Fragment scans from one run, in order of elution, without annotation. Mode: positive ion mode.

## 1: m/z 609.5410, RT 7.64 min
(313.2718,100)
(591.4976,71)
(279.2347,43)
(592.5031,24)
(353.2729,19)
(314.2789,18)
(261.2186,17)
(280.2364,12)
(591.7126,7)
(81.0716,7)
(159.1163,6)
(243.2039,6)
(148.1238,6)
(354.2734,5)
(173.1367,5)
(149.1009,5)
(165.1253,5)
(493.4154,5)
(120.0924,5)
(163.1457,4)
(135.1155,4)
(93.0683,4)

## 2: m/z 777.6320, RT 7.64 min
(184.0736,100)
(521.3084,88)
(497.3102,33)
(522.3152,24)
(86.0942,13)
(124.9998,11)
(499.3326,9)
(425.3399,8)
(498.3187,8)
(556.4219,8)
(123.0807,7)

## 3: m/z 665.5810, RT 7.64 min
(618.5167,100)
(409.2903,96)
(353.2690,87)
(351.2486,85)

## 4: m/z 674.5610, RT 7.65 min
(533.3825,100)
(417.2518,95)
(337.2661,74)
(319.2231,71)
(391.2457,52)
(614.4651,48)
(161.1342,44)
(634.5378,44)
(622.7579,43)
(161.0960,36)
(322.2797,36)
(664.5610,34)
(184.0786,33)
(86.0974,31)
(111.1182,31)
(195.1177,30)
(672.4182,30)
(110.0768,28)
(263.2313,28)
(335.2196,28)
(95.0873,26)
(505.3493,26)
(381.3369,25)
(621.5787,25)
(185.0673,24)
(281.1849,23)
(363.2560,23)
(597.4457,23)
(105.0676,21)
(220.1334,21)
(615.4626,21)

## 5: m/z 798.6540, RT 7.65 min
(184.0726,100)
(780.5579,35)
(524.3259,18)
(124.9990,11)
(617.5001,8)
(413.3322,4)
(523.3300,4)

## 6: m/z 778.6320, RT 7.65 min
(184.0737,100)
(521.3051,64)
(497.3058,24)
(522.3108,18)
(498.3089,9)
(124.9959,8)
(735.5488,7)
(197.0846,5)
(313.2731,5)
(523.3103,5)
(86.1009,5)
(454.3511,5)
(257.2475,4)

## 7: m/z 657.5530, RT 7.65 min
(321.2304,100)
(321.2478,41)
(319.2400,33)
(377.2659,28)
(135.1147,18)

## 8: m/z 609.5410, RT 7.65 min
(313.2745,100)
(591.4981,66)
(314.2760,23)
(353.2659,23)
(592.5045,20)
(279.2255,19)
(593.5011,14)
(135.1192,12)
(243.2150,11)
(67.0581,10)
(279.2394,9)
(355.2704,8)
(280.2368,7)
(112.1218,7)
(99.0800,7)
(261.2153,7)
(113.1022,6)
(165.1294,6)
(149.1317,5)
(244.2185,5)
(353.2845,5)
(147.1241,5)
(243.2734,5)
(161.1327,5)
(493.4109,4)

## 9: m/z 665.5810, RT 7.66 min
(283.2606,100)
(93.0699,92)
(354.2662,88)
(279.2279,85)

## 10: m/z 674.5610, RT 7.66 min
(337.2752,100)
(630.5557,52)
(81.0685,51)
(417.2535,51)
(184.0650,46)
(533.3877,39)
(534.3810,35)
(335.2307,33)
(265.0611,31)
(634.5335,30)
(659.5115,28)
(418.2601,27)
(644.4118,27)
(377.2646,26)
(404.2845,25)
(489.3552,25)
(280.2515,24)
(369.2553,24)
(391.2372,24)
(133.1040,23)
(491.3750,23)
(414.3006,20)
(338.2604,18)
(613.4798,18)
(646.3949,18)
(658.5495,18)
(674.5697,18)
(336.1962,17)
(417.2917,16)
(591.4241,16)
(263.2313,15)
(329.2855,15)
(367.3235,15)
(429.0184,14)
(163.1480,14)

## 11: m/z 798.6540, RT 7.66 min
(184.0725,100)
(781.5369,17)
(125.0029,15)
(780.5416,15)
(86.0984,9)
(258.1934,9)

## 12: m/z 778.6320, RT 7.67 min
(184.0734,100)
(521.3082,83)
(522.3019,42)
(522.3382,28)
(86.1015,18)
(262.2523,16)
(185.0767,15)
(213.1119,14)
(497.2995,10)
(337.2690,9)
(145.1075,8)
(498.2966,5)
(499.3182,5)
(523.3261,5)
(625.4810,5)

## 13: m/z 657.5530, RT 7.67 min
(321.2402,100)
(377.2676,27)
(322.2330,20)
(599.4983,19)
(322.2503,13)

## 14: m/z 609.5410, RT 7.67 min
(313.2745,100)
(591.4949,46)
(353.2701,23)
(243.2134,18)
(592.4994,16)
(261.2181,14)
(314.2790,12)
(81.0686,11)
(147.1199,11)
(493.4339,10)
(109.1041,9)
(239.2345,9)
(279.2326,8)
(313.2974,7)
(107.0887,6)
(203.1802,6)
(105.0732,5)
(95.0850,5)
(301.1831,4)
(493.4175,4)
(244.2164,4)
(593.4485,4)
(280.2431,4)

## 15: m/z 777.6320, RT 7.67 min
(521.3048,100)
(184.0712,68)
(497.3091,66)
(522.3026,23)
(522.3443,8)

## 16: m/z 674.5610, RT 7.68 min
(322.2712,100)
(391.2343,62)
(245.2269,61)
(337.2726,50)
(396.3041,43)
(283.2422,41)
(389.2442,34)
(656.4868,34)
(285.2299,32)
(363.2202,32)
(445.3619,30)
(320.2236,27)
(627.5067,27)
(635.5142,27)
(574.4065,25)
(672.6859,25)
(151.0675,23)
(280.2668,23)
(375.2483,23)
(513.3917,23)
(372.3019,22)
(590.3950,22)
(533.7559,20)
(323.2804,19)
(337.2267,19)
(547.3681,19)
(614.4702,19)
(338.2760,19)
(301.2101,18)
(599.5151,18)
(559.4074,16)
(619.5707,16)
(633.3929,16)

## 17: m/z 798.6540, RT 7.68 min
(184.0729,100)
(86.0956,10)
(781.5729,10)
(780.5746,8)
(185.0810,6)
(780.5569,5)

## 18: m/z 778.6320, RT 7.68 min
(184.0731,100)
(521.3081,71)
(497.3083,43)
(522.3173,17)
(498.3095,12)
(778.6248,10)
(187.0981,8)
(563.2800,6)
(499.3314,5)
(522.2901,4)
(161.1362,4)

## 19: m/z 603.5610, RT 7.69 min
(293.2155,100)
(177.1294,64)
(313.2787,61)
(161.1306,61)
(341.3025,58)
(319.2599,45)
(277.2127,37)
(163.1476,36)
(95.0879,35)
(145.0994,33)
(157.1043,33)
(342.3075,33)
(122.0672,32)
(275.1991,32)
(293.2370,31)
(278.2106,28)
(371.2920,28)
(121.1040,27)
(112.9900,25)
(109.1049,24)
(182.1718,23)
(541.4224,23)
(587.5171,23)
(165.1727,22)
(124.1237,21)
(163.1100,21)
(367.2546,20)
(245.2256,18)
(453.3421,18)
(71.0554,17)
(309.1732,17)
(207.0891,17)
(172.1242,16)
(119.0859,15)
(195.0958,15)
(511.5032,15)

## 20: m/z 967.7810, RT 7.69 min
(683.3502,100)
(684.3625,88)
(683.3840,26)
(687.3822,25)
(898.2518,24)
(685.3774,24)
(639.4769,17)
(666.4138,16)
(336.3189,14)
(965.7451,14)

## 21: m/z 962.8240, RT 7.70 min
(341.3028,100)
(603.5352,75)
(337.2728,59)
(604.5343,29)
(338.2785,27)
(337.2864,23)
(603.5130,21)
(339.2939,16)
(342.3112,8)
(604.5618,8)
(175.1471,6)
(605.5400,6)
(95.0807,5)
(904.7071,4)

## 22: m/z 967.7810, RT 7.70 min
(683.3615,100)
(673.4750,66)
(683.3849,39)
(959.8044,34)
(275.2061,30)
(353.2235,29)
(109.1030,26)
(685.3813,19)
(688.3904,15)
(433.2896,14)

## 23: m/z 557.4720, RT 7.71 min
(539.4405,100)
(539.4644,42)
(512.4395,34)
(521.4238,27)
(145.1056,27)
(375.3246,23)
(259.2034,22)
(541.3474,20)
(415.3343,17)
(540.4597,17)
(175.1453,17)
(189.1636,15)
(521.4469,13)
(261.2179,13)
(540.4260,13)
(539.7218,13)
(149.1380,12)
(147.1088,12)
(355.2975,11)
(213.1544,11)
(187.1464,10)
(122.1115,10)
(199.1467,9)
(147.1180,9)
(475.3736,9)
(262.2522,8)
(273.2237,8)
(441.3728,8)
(291.2315,8)
(243.1999,8)
(429.3494,8)
(173.1343,7)
(186.0704,7)
(263.2364,7)
(383.3295,7)
(161.1299,7)

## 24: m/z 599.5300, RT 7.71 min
(263.2495,100)
(245.2313,77)
(121.1054,68)
(81.0790,60)
(337.2592,58)
(135.1174,56)
(508.4690,52)
(543.4800,52)
(531.4488,48)
(525.4770,47)
(219.2070,45)
(519.6786,42)
(305.2470,39)
(502.4357,38)
(263.2365,37)
(261.2135,36)
(341.3179,36)
(339.3033,36)
(264.2441,35)
(307.2703,35)
(582.5057,33)
(347.1626,31)
(225.9837,30)
(265.2484,30)
(339.2836,28)
(486.4199,28)
(525.4572,27)
(384.3714,27)
(329.3149,25)
(355.3415,25)
(490.0338,25)
(133.0962,24)
(313.2829,24)
(317.2020,22)
(329.2419,22)
(330.3318,22)

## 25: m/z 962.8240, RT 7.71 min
(603.5304,100)
(341.3046,81)
(337.2717,46)
(604.5414,40)
(338.2740,14)
(339.2909,14)
(342.3125,10)
(605.5471,5)
(161.1329,4)

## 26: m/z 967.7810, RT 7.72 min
(683.3583,100)
(387.2025,49)
(685.4962,48)
(499.2523,34)
(281.1664,24)
(684.3547,19)
(163.1190,14)
(967.7769,14)
(277.2348,13)
(779.5336,11)
(119.0894,11)
(353.2178,10)
(353.2422,9)
(354.2488,9)
(639.4732,9)
(652.3983,9)
(684.3250,9)
(669.4052,9)
(683.4046,8)

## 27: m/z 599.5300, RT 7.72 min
(525.4630,100)
(544.4767,63)
(526.4673,41)
(243.2032,40)
(335.2650,40)
(394.2861,38)
(338.2700,36)
(337.2751,33)
(442.3740,32)
(96.0853,29)
(390.3397,29)
(89.0580,28)
(364.0574,27)
(370.3434,26)
(319.2026,26)
(543.4861,26)
(583.4229,26)
(555.3731,25)
(261.2189,23)
(415.2425,23)
(264.2345,22)
(141.1244,21)
(189.0927,21)
(193.1611,21)
(443.2791,20)
(559.5306,20)
(147.1220,19)
(83.0838,19)
(532.5003,18)
(565.5308,18)
(581.4786,18)
(149.1318,17)
(333.2875,17)
(336.2821,17)
(544.4957,17)
(79.0532,16)

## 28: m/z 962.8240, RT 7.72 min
(341.3040,100)
(603.5383,90)
(337.2742,71)
(604.5342,32)
(339.2696,22)
(603.5635,22)
(342.3062,14)
(338.2752,12)
(339.2914,10)
(340.2916,8)
(783.5919,7)
(267.2650,7)
(245.2236,6)
(604.5731,6)
(263.2241,6)
(69.0729,6)
(614.4877,5)
(247.2403,5)
(161.1297,5)
(613.4930,5)
(341.3970,5)
(500.0139,4)
(622.5558,4)

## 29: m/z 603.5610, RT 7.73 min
(341.3048,100)
(323.1376,84)
(313.2718,67)
(293.2071,60)
(564.3884,55)
(150.1405,35)
(121.1043,33)
(227.1224,33)
(275.2468,33)
(245.2234,31)
(263.2141,30)
(411.3561,30)
(109.1045,28)
(319.2691,28)
(324.2267,28)
(519.2570,28)
(178.1311,27)
(85.1063,26)
(383.3065,25)
(263.2453,24)
(81.0736,22)
(243.1263,21)
(363.3274,20)
(321.2499,19)
(120.0836,18)
(277.2604,18)
(257.1812,17)
(499.4587,17)
(531.5123,17)
(67.0567,16)
(169.1027,16)
(176.1133,16)
(310.3052,15)
(332.2327,15)
(107.0895,14)
(95.0845,13)

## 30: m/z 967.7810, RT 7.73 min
(683.3630,100)
(967.7797,72)
(687.3755,33)
(687.6927,30)
(348.1157,28)
(684.3535,27)
(686.3513,21)
(297.1863,19)
(592.4893,18)
(798.5746,17)
(263.2078,16)
(897.6519,16)
(964.7405,15)
(351.1609,15)
(121.1016,14)
(352.9519,14)
(687.4480,14)

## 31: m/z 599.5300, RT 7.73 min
(320.2653,100)
(340.2984,85)
(182.1140,78)
(526.4733,65)
(544.4910,40)
(133.0993,40)
(265.2530,34)
(393.3704,34)
(597.4475,34)
(355.2565,33)
(107.0888,32)
(469.2818,32)
(525.4593,31)
(108.0974,28)
(319.2708,28)
(329.2824,27)
(389.3033,26)
(596.8058,26)
(567.4974,25)
(507.4444,24)
(546.4957,24)
(81.0680,24)
(317.2169,23)
(338.2776,23)
(346.2820,23)
(491.4229,23)
(248.2527,22)
(274.2666,21)
(515.4514,21)
(517.4633,21)
(133.0850,18)
(161.1321,18)
(165.1248,18)
(543.4736,18)
(544.4589,17)
(563.3891,17)

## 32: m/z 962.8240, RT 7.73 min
(341.3041,100)
(603.5348,84)
(337.2737,55)
(604.5375,42)
(342.3070,38)
(245.2279,13)
(337.2569,11)
(263.2332,11)
(339.2953,9)
(633.5290,9)
(339.2765,7)
(338.2841,6)
(264.2397,4)

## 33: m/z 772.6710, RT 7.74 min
(313.2737,100)
(337.2725,86)
(575.5007,71)
(338.2878,22)
(770.2393,17)
(576.4966,15)
(314.2817,14)
(576.5342,8)
(263.2433,7)
(338.2685,6)
(263.2309,6)
(577.5232,4)

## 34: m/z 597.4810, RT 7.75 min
(337.2675,100)
(541.4613,97)
(147.1151,52)
(67.0553,49)
(135.1193,46)
(543.4705,44)
(265.2433,43)
(525.4630,41)
(580.4822,40)
(526.4651,39)
(264.2417,38)
(543.5039,38)
(286.2654,36)
(497.3054,35)
(93.0708,35)
(111.0855,32)
(320.2710,31)
(524.4447,31)

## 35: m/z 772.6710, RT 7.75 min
(313.2754,100)
(337.2730,78)
(575.4982,58)
(576.5034,22)
(314.2738,22)
(338.2880,16)
(338.2684,11)
(577.5128,9)
(263.2312,7)
(95.0886,6)
(340.4178,5)
(133.1047,4)

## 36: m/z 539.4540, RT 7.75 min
(539.4473,100)
(384.2686,21)
(521.4348,15)
(159.1158,14)
(310.0752,10)
(261.3009,10)
(261.2079,9)
(441.3718,9)
(405.3125,9)
(503.4395,8)
(109.0962,8)
(327.2021,8)
(149.1324,7)
(160.1209,7)
(203.1744,6)
(501.3504,6)
(261.2325,6)
(285.2719,6)
(511.4468,6)
(441.7985,5)
(503.4163,5)
(277.2236,5)
(199.1401,5)
(301.2044,5)
(365.2840,5)
(484.3205,5)
(227.0382,4)
(319.2442,4)
(211.1183,4)
(479.3881,4)
(239.1778,4)
(411.3335,4)
(441.3369,4)
(512.4477,4)
(123.1126,4)
(187.1493,4)

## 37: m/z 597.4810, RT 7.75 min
(543.4846,100)
(501.4389,93)
(69.0692,66)
(315.1544,53)
(337.2729,49)
(144.0939,47)
(133.0881,46)
(123.1176,44)
(107.0857,43)
(93.0704,40)
(411.3932,38)
(175.1562,34)
(383.3739,34)
(541.4570,34)
(233.1817,34)
(582.5053,34)
(95.0887,34)
(264.2473,30)
(473.4008,30)
(259.2478,30)
(159.1143,29)
(339.2705,29)
(261.2195,27)
(525.4711,27)

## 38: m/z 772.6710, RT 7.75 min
(337.2755,100)
(313.2765,91)
(575.4976,83)
(576.5074,25)
(314.2739,10)
(93.0714,8)
(577.5019,8)
(593.5186,6)
(133.1031,6)
(338.2835,6)

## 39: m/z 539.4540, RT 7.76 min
(521.4404,100)
(519.3771,96)
(522.4400,65)
(255.2174,63)
(173.1311,52)
(503.4232,44)
(244.2107,42)
(279.2307,39)
(261.2231,39)
(133.0995,36)
(105.0735,35)
(441.3718,33)
(475.4138,32)
(401.3248,30)
(107.0877,28)
(133.0830,28)
(355.2636,27)
(468.3404,27)
(241.1047,26)
(131.0894,24)
(327.1987,22)
(407.3219,20)
(504.4260,20)
(139.1133,20)
(398.3052,20)
(445.3749,20)
(187.1483,19)
(171.1115,18)
(522.4218,18)
(129.0684,17)
(195.1452,17)
(259.2428,17)
(281.2280,17)
(521.1174,17)
(171.1243,17)
(267.2134,16)

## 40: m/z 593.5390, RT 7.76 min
(557.4583,100)
(175.1478,86)
(261.2242,86)
(245.2264,74)
(262.2259,72)
(109.1020,68)
(135.1149,66)
(69.0731,65)
(539.4468,63)
(313.2686,62)
(540.4385,58)
(119.0840,58)
(259.2011,57)
(121.1027,56)
(279.2396,55)
(149.1287,55)
(81.0688,55)
(95.0853,54)
(243.2094,53)
(253.2616,50)
(337.2663,50)
(136.1181,49)
(163.1504,47)
(123.1159,44)
(161.1348,43)
(314.2747,42)
(281.2315,40)
(403.3608,39)
(263.2286,37)
(193.1679,35)
(521.4414,34)
(576.5000,34)
(85.0939,31)
(338.2795,31)
(296.3122,31)
(147.1193,30)

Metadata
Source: Lecanicillium psalliotae
MS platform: Xevo TQ MS
Medium: white rice
Strain: H35
Study: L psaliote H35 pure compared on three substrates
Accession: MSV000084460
